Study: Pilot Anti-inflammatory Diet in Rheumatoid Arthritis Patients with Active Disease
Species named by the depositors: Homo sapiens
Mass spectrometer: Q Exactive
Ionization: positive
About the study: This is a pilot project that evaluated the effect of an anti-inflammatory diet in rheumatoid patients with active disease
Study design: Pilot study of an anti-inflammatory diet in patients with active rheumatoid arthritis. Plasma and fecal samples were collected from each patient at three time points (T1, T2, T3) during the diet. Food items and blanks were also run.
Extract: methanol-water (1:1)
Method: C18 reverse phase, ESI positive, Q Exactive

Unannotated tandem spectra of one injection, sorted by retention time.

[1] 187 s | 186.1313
[61.0111, 488] [62.9905, 103] [75.0268, 258] [77.0058, 93] [77.0438, 76]
[79.0217, 429] [84.9603, 193] [93.0372, 502] [95.0163, 276] [107.0525, 69]
[127.0935, 71] [145.1043, 260] [163.1149, 1000]

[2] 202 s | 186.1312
[56.0662, 31] [56.9391, 28] [61.0112, 380] [62.9905, 41] [75.0267, 215]
[77.0060, 102] [77.0359, 36] [79.0217, 526] [81.0009, 46] [84.9605, 93]
[93.0372, 423] [95.0165, 238] [107.0525, 154] [121.0680, 56] [145.1044, 276]
[163.1149, 1000]

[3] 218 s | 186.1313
[61.0112, 372] [62.9905, 107] [75.0268, 245] [77.0060, 115] [77.0298, 27]
[79.0217, 536] [81.0011, 51] [83.0859, 36] [84.9605, 46] [89.0423, 30]
[93.0372, 501] [95.0164, 239] [107.0528, 149] [117.0734, 24] [121.0681, 51]
[127.0943, 75] [145.1043, 281] [161.0983, 23] [163.0037, 33] [163.1149, 1000]
[181.1260, 38] [186.1301, 57]

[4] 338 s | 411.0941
[67.0821, 62] [96.8946, 66] [130.0500, 128] [148.0605, 170] [163.0576, 68]
[242.0405, 78] [357.3484, 94] [411.0928, 1000]

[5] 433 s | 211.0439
[58.0759, 37] [71.9709, 42] [75.9526, 49] [79.9898, 38] [119.9572, 258]
[137.9680, 73] [150.0668, 100] [151.0114, 168] [151.0699, 45] [152.0069, 1000]
[161.8578, 37] [168.0771, 285] [169.0808, 246] [187.9946, 45] [194.0179, 77]
[195.0534, 47]

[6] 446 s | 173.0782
[63.0406, 33] [87.0194, 104] [130.0246, 48] [130.0613, 76] [131.0648, 52]
[146.0720, 40] [173.0790, 1000]

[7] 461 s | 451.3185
[59.9044, 42] [69.0337, 39] [70.9151, 35] [77.1118, 60] [118.1153, 39]
[187.0365, 1000] [335.9517, 58] [451.3188, 222]

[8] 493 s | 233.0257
[54.0065, 45] [83.0610, 87] [87.9775, 590] [104.0088, 1000] [105.0039, 94]
[147.0144, 205] [150.0665, 260] [151.0685, 81] [157.8174, 63] [193.8698, 75]

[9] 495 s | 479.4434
[50.9569, 47] [139.0119, 66] [243.8577, 63] [479.4443, 1000]

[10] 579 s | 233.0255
[76.1026, 60] [83.0609, 92] [87.9775, 711] [102.9071, 60] [104.0087, 1000]
[105.0041, 106] [147.0142, 229] [148.0862, 109] [150.0664, 267] [151.0691, 71]
